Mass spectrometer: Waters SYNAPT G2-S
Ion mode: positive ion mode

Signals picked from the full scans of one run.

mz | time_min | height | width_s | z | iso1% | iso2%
452.847 | 12.15 | 1.1e3 | 21 | - | - | -
221.081 | 12.24 | 1.0e4 | 18 | - | - | -
567.314 | 12.24 | 7.6e3 | 26 | - | - | -
307.187 | 12.24 | 5.8e3 | 16 | - | - | -
524.368 | 12.24 | 3.7e3 | 73 | - | - | -
549.294 | 12.24 | 3.2e3 | 30 | - | - | -
289.215 | 12.24 | 3.1e3 | 39 | - | - | -
293.209 | 12.24 | 3.0e3 | 30 | - | - | -
429.318 | 12.24 | 2.2e3 | 21 | - | - | -
540.267 | 12.24 | 2.2e3 | 39 | - | - | -
100.957 | 12.24 | 2.0e3 | 48 | - | - | -
383.329 | 12.30 | 6.7e3 | 14 | - | - | -
329.247 | 12.30 | 4.3e3 | 18 | - | - | -
640.287 | 12.30 | 4.0e3 | 30 | - | - | -
421.313 | 12.30 | 4.0e3 | 21 | - | - | -
139.988 | 12.30 | 2.9e3 | 96 | - | - | -
443.251 | 12.30 | 1.9e3 | 34 | - | - | -
696.434 | 12.54 | 7.9e3 | 18 | - | - | -
542.387 | 12.60 | 7.3e3 | 21 | - | - | -
240.098 | 12.75 | 8.9e3 | 39 | - | - | -
772.465 | 12.75 | 6.5e3 | 34 | - | - | -
258.110 | 12.89 | 6.7e3 | 43 | - | - | -
155.011 | 12.96 | 6.5e3 | 21 | - | - | -
279.231 | 13.10 | 8.4e3 | 70 | - | - | -
508.301 | 13.10 | 6.6e3 | 43 | - | - | -
215.179 | 13.10 | 5.4e3 | 61 | - | - | -
481.277 | 13.10 | 4.9e3 | 30 | - | - | -
359.256 | 13.10 | 4.4e3 | 30 | - | - | -
793.541 | 13.16 | 3.6e3 | 30 | - | - | -
703.571 | 13.16 | 3.1e3 | 52 | - | - | -
649.431 | 13.16 | 2.5e3 | 18 | - | - | -
105.070 | 13.16 | 2.3e3 | 35 | - | - | -
818.508 | 13.25 | 1.0e4 | 48 | 1 | 52 | -
848.536 | 13.25 | 9.9e3 | 38 | 1 | 41 | -
261.221 | 13.25 | 8.8e3 | 13 | - | - | -
459.348 | 13.25 | 8.1e3 | 18 | - | - | -
762.579 | 13.25 | 7.5e3 | 57 | - | - | -
121.102 | 13.25 | 6.0e3 | 30 | - | - | -
129.068 | 13.25 | 5.7e3 | 21 | - | - | -
243.210 | 13.25 | 5.5e3 | 30 | - | - | -
135.117 | 13.25 | 5.4e3 | 25 | - | - | -
149.132 | 13.25 | 4.9e3 | 21 | - | - | -
163.148 | 13.25 | 4.1e3 | 22 | - | - | -
761.445 | 13.25 | 3.7e3 | 34 | - | - | -
118.066 | 13.25 | 3.2e3 | 35 | - | - | -
109.101 | 13.25 | 3.2e3 | 34 | - | - | -
573.297 | 13.25 | 3.0e3 | 43 | - | - | -
818.581 | 13.25 | 2.9e3 | 34 | - | - | -
117.070 | 13.25 | 2.9e3 | 21 | - | - | -
107.086 | 13.25 | 2.7e3 | 27 | - | - | -
832.514 | 13.25 | 2.7e3 | 18 | - | - | -
838.556 | 13.25 | 2.5e3 | 30 | - | - | -
123.117 | 13.25 | 2.5e3 | 30 | - | - | -
736.488 | 13.31 | 6.4e3 | 23 | - | - | -
131.086 | 13.31 | 3.9e3 | 48 | - | - | -
550.428 | 13.31 | 3.1e3 | 18 | - | - | -
280.096 | 13.31 | 2.4e3 | 21 | - | - | -
484.380 | 13.31 | 1.9e3 | 23 | - | - | -
267.210 | 13.40 | 8.3e3 | 23 | - | - | -
171.117 | 13.40 | 4.5e3 | 70 | - | - | -
128.062 | 13.40 | 3.4e3 | 114 | - | - | -
703.578 | 13.40 | 1.8e3 | 22 | - | - | -
465.234 | 13.46 | 9.3e3 | 25 | - | - | -
788.504 | 13.46 | 6.8e3 | 30 | - | - | -
848.566 | 13.46 | 5.6e3 | 27 | - | - | -
840.568 | 13.46 | 4.5e3 | 34 | - | - | -
773.551 | 13.46 | 3.9e3 | 39 | - | - | -
635.410 | 13.46 | 3.6e3 | 22 | - | - | -
768.489 | 13.46 | 3.0e3 | 27 | - | - | -
509.402 | 13.55 | 4.3e3 | 16 | - | - | -
465.375 | 13.55 | 4.3e3 | 16 | - | - | -
619.436 | 13.55 | 3.0e3 | 30 | - | - | -
808.404 | 13.55 | 2.0e3 | 39 | - | - | -
175.148 | 13.61 | 6.9e3 | 48 | - | - | -
524.406 | 13.61 | 6.7e3 | 16 | - | - | -
443.332 | 13.61 | 6.7e3 | 25 | - | - | -
807.137 | 13.61 | 4.6e3 | 30 | 1 | 77 | -
185.132 | 13.61 | 3.9e3 | 66 | - | - | -
807.827 | 13.61 | 3.8e3 | 43 | - | - | -
531.383 | 13.61 | 3.6e3 | 18 | - | - | -
807.103 | 13.61 | 3.1e3 | 57 | 3 | 182 | -
807.872 | 13.61 | 2.9e3 | 30 | - | - | -
410.234 | 13.67 | 9.4e3 | 16 | - | - | -
807.960 | 13.67 | 6.0e3 | 34 | 3 | 86 | -
808.038 | 13.67 | 3.6e3 | 30 | - | - | -
806.922 | 13.67 | 2.9e3 | 27 | 3 | 95 | -
808.435 | 13.67 | 2.6e3 | 27 | 2 | 85 | -
574.382 | 13.76 | 1.0e4 | 31 | - | - | -
671.499 | 13.76 | 6.6e3 | 22 | 1 | 63 | -
480.379 | 13.76 | 6.5e3 | 18 | - | - | -
772.545 | 13.76 | 6.4e3 | 61 | - | - | -
159.117 | 13.76 | 5.6e3 | 61 | - | - | -
145.101 | 13.76 | 5.3e3 | 61 | - | - | -
627.290 | 13.76 | 5.1e3 | 43 | - | - | -
808.245 | 13.76 | 4.3e3 | 43 | - | - | -
807.359 | 13.76 | 4.2e3 | 52 | - | - | -
133.101 | 13.76 | 3.5e3 | 73 | - | - | -
807.200 | 13.76 | 3.2e3 | 43 | - | - | -
147.117 | 13.76 | 3.1e3 | 70 | - | - | -
807.988 | 13.76 | 2.9e3 | 39 | 3 | 97 | -
745.475 | 13.82 | 9.7e3 | 25 | 1 | 51 | -
737.448 | 13.82 | 8.2e3 | 25 | 1 | 41 | -
686.434 | 13.82 | 8.1e3 | 13 | - | - | -
808.026 | 13.82 | 6.6e3 | 47 | - | - | -
773.503 | 13.82 | 6.6e3 | 27 | - | - | -
807.471 | 13.82 | 6.4e3 | 36 | 1 | 48 | -
667.280 | 13.82 | 5.9e3 | 39 | - | - | -
807.227 | 13.82 | 5.7e3 | 39 | 2 | 54 | -
811.463 | 13.82 | 5.4e3 | 52 | - | - | -
807.921 | 13.82 | 5.2e3 | 43 | - | - | -
718.534 | 13.82 | 4.6e3 | 34 | - | - | -
245.226 | 13.82 | 4.3e3 | 118 | - | - | -
806.814 | 13.82 | 4.2e3 | 36 | - | - | -
807.810 | 13.82 | 4.1e3 | 39 | - | - | -
807.499 | 13.82 | 4.1e3 | 75 | - | - | -
808.068 | 13.82 | 4.0e3 | 43 | - | - | -
837.616 | 13.82 | 4.0e3 | 48 | - | - | -
625.506 | 13.82 | 3.8e3 | 77 | - | - | -
808.185 | 13.82 | 3.6e3 | 43 | - | - | -
807.328 | 13.82 | 3.3e3 | 52 | - | - | -
807.642 | 13.82 | 3.2e3 | 39 | 1 | 74 | -
807.784 | 13.82 | 2.9e3 | 34 | - | - | -
808.084 | 13.82 | 2.9e3 | 48 | - | - | -
702.504 | 13.82 | 2.7e3 | 30 | - | - | -
809.342 | 13.82 | 2.1e3 | 30 | - | - | -
807.074 | 13.82 | 2.1e3 | 48 | - | - | -
706.499 | 13.91 | 8.9e3 | 14 | - | - | -
831.498 | 13.91 | 4.7e3 | 52 | - | - | -
808.015 | 13.91 | 3.8e3 | 36 | 3 | 84 | -
285.220 | 13.97 | 8.5e3 | 23 | - | - | -
800.458 | 13.97 | 7.8e3 | 16 | - | - | -
806.462 | 13.97 | 5.6e3 | 38 | 2 | 93 | -
798.566 | 13.97 | 5.5e3 | 65 | - | - | -
832.511 | 13.97 | 4.9e3 | 116 | - | - | -
335.073 | 13.97 | 3.6e3 | 39 | - | - | -
829.481 | 13.97 | 3.6e3 | 39 | - | - | -
317.062 | 14.06 | 5.3e3 | 43 | - | - | -
441.238 | 14.06 | 5.1e3 | 34 | - | - | -
823.601 | 14.06 | 2.5e3 | 39 | - | - | -
641.266 | 14.06 | 2.5e3 | 48 | - | - | -
668.542 | 14.06 | 2.1e3 | 43 | - | - | -
681.238 | 14.12 | 8.0e3 | 44 | 1 | 36 | -
283.262 | 14.12 | 6.5e3 | 82 | - | - | -
593.511 | 14.12 | 5.5e3 | 68 | 1 | 38 | -
520.373 | 14.12 | 4.5e3 | 27 | - | - | -
678.468 | 14.18 | 9.9e3 | 25 | 1 | 40 | -
728.518 | 14.18 | 9.0e3 | 43 | 1 | 60 | -
813.611 | 14.18 | 8.2e3 | 61 | 1 | 34 | -
704.483 | 14.18 | 7.8e3 | 18 | 1 | 48 | -
802.588 | 14.18 | 7.4e3 | 44 | - | - | -
836.513 | 14.18 | 5.7e3 | 34 | - | - | -
485.202 | 14.18 | 4.1e3 | 39 | - | - | -
786.490 | 14.18 | 3.3e3 | 25 | - | - | -
624.316 | 14.18 | 2.5e3 | 75 | - | - | -
685.432 | 14.26 | 1.0e4 | 22 | - | - | -
363.170 | 14.26 | 9.3e3 | 30 | - | - | -
419.233 | 14.26 | 8.6e3 | 30 | - | - | -
475.295 | 14.26 | 8.3e3 | 34 | - | - | -
497.277 | 14.26 | 8.1e3 | 13 | - | - | -
691.509 | 14.26 | 6.6e3 | 43 | - | - | -
742.445 | 14.26 | 5.9e3 | 34 | - | - | -
719.538 | 14.26 | 5.7e3 | 61 | - | - | -
251.046 | 14.26 | 5.6e3 | 34 | - | - | -
693.481 | 14.26 | 5.4e3 | 22 | - | - | -
822.599 | 14.26 | 5.3e3 | 57 | - | - | -
463.220 | 14.26 | 5.3e3 | 39 | - | - | -
825.578 | 14.26 | 4.5e3 | 88 | - | - | -
806.493 | 14.26 | 4.3e3 | 43 | - | - | -
811.517 | 14.26 | 4.1e3 | 27 | - | - | -
362.235 | 14.26 | 4.0e3 | 21 | - | - | -
813.542 | 14.26 | 4.0e3 | 27 | - | - | -
649.508 | 14.26 | 3.9e3 | 52 | - | - | -
775.561 | 14.26 | 3.8e3 | 21 | - | - | -
757.418 | 14.26 | 2.3e3 | 25 | - | - | -
843.575 | 14.33 | 9.7e3 | 13 | 1 | 73 | -
557.285 | 14.33 | 7.7e3 | 18 | 1 | 38 | -
595.240 | 14.33 | 7.1e3 | 18 | - | - | -
804.593 | 14.33 | 5.2e3 | 48 | - | - | -
775.551 | 14.33 | 3.5e3 | 30 | - | - | -
425.323 | 14.33 | 3.3e3 | 61 | - | - | -
777.578 | 14.33 | 3.1e3 | 25 | - | - | -
833.503 | 14.33 | 2.9e3 | 34 | - | - | -
822.643 | 14.33 | 2.9e3 | 57 | - | - | -
155.010 | 14.33 | 2.8e3 | 47 | - | - | -
686.550 | 14.33 | 2.7e3 | 43 | - | - | -
701.457 | 14.33 | 2.4e3 | 25 | - | - | -
806.441 | 14.33 | 2.4e3 | 86 | - | - | -
387.287 | 14.33 | 2.1e3 | 61 | - | - | -
769.535 | 14.41 | 8.9e3 | 34 | - | - | -
177.112 | 14.41 | 7.7e3 | 27 | - | - | -
589.480 | 14.41 | 6.3e3 | 100 | - | - | -
133.086 | 14.41 | 6.2e3 | 23 | - | - | -
607.490 | 14.41 | 6.1e3 | 91 | - | - | -
621.542 | 14.41 | 5.1e3 | 91 | - | - | -
845.717 | 14.41 | 4.4e3 | 100 | 1 | 61 | -
617.510 | 14.41 | 3.9e3 | 105 | - | - | -
810.528 | 14.41 | 3.9e3 | 27 | - | - | -
552.504 | 14.41 | 3.0e3 | 91 | - | - | -
735.514 | 14.41 | 2.6e3 | 30 | - | - | -
780.488 | 14.41 | 2.3e3 | 30 | - | - | -
